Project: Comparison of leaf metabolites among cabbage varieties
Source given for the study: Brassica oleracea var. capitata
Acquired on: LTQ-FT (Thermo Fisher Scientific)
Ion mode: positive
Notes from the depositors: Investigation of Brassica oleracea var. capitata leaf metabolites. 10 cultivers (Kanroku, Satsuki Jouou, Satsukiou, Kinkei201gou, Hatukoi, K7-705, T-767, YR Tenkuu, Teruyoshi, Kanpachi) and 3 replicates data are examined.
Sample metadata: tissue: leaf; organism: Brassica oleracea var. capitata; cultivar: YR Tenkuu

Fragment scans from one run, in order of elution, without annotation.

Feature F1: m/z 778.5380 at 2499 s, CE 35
peaks:
  267.2127: 6
  305.0437: 5
  327.1452: 9
  332.2297: 15
  341.1320: 10
  356.9834: 8
  366.3400: 11
  371.1808: 8
  372.7917: 8
  404.2938: 12
  444.1194: 6
  477.1931: 5
  500.3911: 100
  518.4011: 34
  535.4769: 8
  578.1357: 8
  637.6733: 10
  647.7184: 7
  662.5072: 12
  666.5597: 21
  674.5568: 8
  711.3781: 6
  721.5847: 20
  735.2532: 8
  742.2708: 28
  760.4073: 48

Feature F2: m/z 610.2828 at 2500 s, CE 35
peaks:
  195.0722: 14
  236.2130: 8
  365.2189: 13
  366.2422: 6
  368.1514: 13
  397.2527: 100
  398.2922: 34
  436.1446: 13
  448.1760: 96
  449.2465: 35
  577.2189: 21
  578.3342: 13
  592.2761: 4

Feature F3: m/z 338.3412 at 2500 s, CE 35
peaks:
  135.1775: 5
  198.2055: 5
  226.2683: 6
  240.2554: 6
  254.3022: 7
  268.2676: 7
  282.2316: 7
  303.2897: 74
  321.2125: 100

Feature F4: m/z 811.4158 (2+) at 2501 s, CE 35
peaks:
  666.4235: 10
  680.1741: 45
  681.0317: 13
  722.7366: 12
  736.6954: 100
  737.4589: 26
  788.4926: 22
  793.3554: 4
  794.1108: 6
  1065.3813: 6
  1066.4904: 6
  1164.5791: 11
  1165.6108: 18
  1166.6925: 7
  1221.6113: 4
  1222.5549: 7

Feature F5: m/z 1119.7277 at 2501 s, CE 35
peaks:
  525.3763: 21
  536.0873: 38
  654.2059: 38
  679.5952: 57
  732.1615: 42
  763.5249: 12
  776.1781: 10
  777.8677: 11
  796.5814: 43
  833.6317: 17
  948.8658: 44
  1028.8447: 36
  1032.8407: 33
  1075.5011: 48
  1091.2858: 82
  1091.9172: 100
  1092.8124: 35

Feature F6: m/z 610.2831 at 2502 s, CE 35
peaks:
  195.1255: 14
  236.1285: 6
  365.2570: 12
  366.2491: 5
  368.2178: 12
  397.2982: 100
  398.3755: 22
  436.1061: 14
  448.2584: 92
  449.2894: 23
  577.2602: 19
  578.2770: 8

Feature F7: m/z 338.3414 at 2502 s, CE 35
peaks:
  198.1673: 5
  212.2434: 4
  240.2637: 7
  254.3098: 7
  268.2856: 6
  282.3226: 5
  303.2976: 67
  321.2419: 100

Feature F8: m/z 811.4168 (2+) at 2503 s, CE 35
peaks:
  666.0972: 16
  666.9882: 4
  680.0905: 59
  681.0213: 12
  722.6326: 15
  727.8698: 9
  736.3229: 57
  737.0031: 100
  737.8320: 5
  788.1843: 21
  789.0643: 6
  793.7027: 7
  801.8253: 5
  1065.4590: 9
  1066.5283: 6
  1164.5342: 18
  1165.5784: 17
  1166.6898: 5
  1221.5425: 6
  1222.5190: 8

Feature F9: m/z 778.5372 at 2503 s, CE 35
peaks:
  266.9852: 13
  347.1289: 5
  372.9056: 12
  397.2338: 11
  400.4000: 6
  431.1163: 13
  441.4233: 6
  500.4285: 100
  503.8042: 8
  504.6973: 14
  518.3705: 96
  521.4993: 12
  540.1054: 6
  571.4859: 5
  593.1083: 17
  612.3570: 5
  614.6446: 8
  647.1449: 5
  662.4010: 5
  666.5540: 26
  680.5916: 7
  700.0037: 7
  703.4764: 12
  719.6836: 19
  724.3111: 10
  734.2576: 8
  742.2889: 18
  760.4304: 60

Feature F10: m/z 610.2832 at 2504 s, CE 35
peaks:
  195.1069: 13
  236.1697: 7
  365.2169: 15
  366.2993: 6
  368.1972: 13
  397.1994: 90
  398.3343: 37
  436.0808: 12
  437.1690: 4
  448.1899: 100
  449.2041: 34
  577.3233: 20
  578.3026: 13

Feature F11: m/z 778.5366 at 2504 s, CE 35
peaks:
  314.3823: 9
  356.2110: 10
  379.9908: 7
  407.3905: 6
  445.8914: 6
  464.2120: 6
  497.2238: 17
  499.5336: 11
  500.3344: 100
  517.8187: 10
  518.6515: 14
  593.2607: 12
  629.4799: 11
  632.1428: 12
  640.2155: 6
  664.6705: 11
  665.5430: 16
  666.6815: 17
  700.2854: 15
  704.4505: 14
  721.6372: 5
  736.5881: 15
  742.3141: 26
  746.0443: 9
  759.5648: 33
  760.5853: 26
  761.8874: 7
  766.3715: 34

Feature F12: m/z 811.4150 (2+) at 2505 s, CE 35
peaks:
  665.7881: 5
  666.5920: 7
  679.8073: 23
  680.5454: 30
  722.6954: 11
  727.8168: 4
  736.6293: 100
  737.5579: 20
  788.1846: 19
  788.9240: 4
  793.5674: 7
  801.7328: 6
  1065.5277: 7
  1164.4961: 16
  1165.5673: 12
  1221.6985: 7
  1222.6217: 5
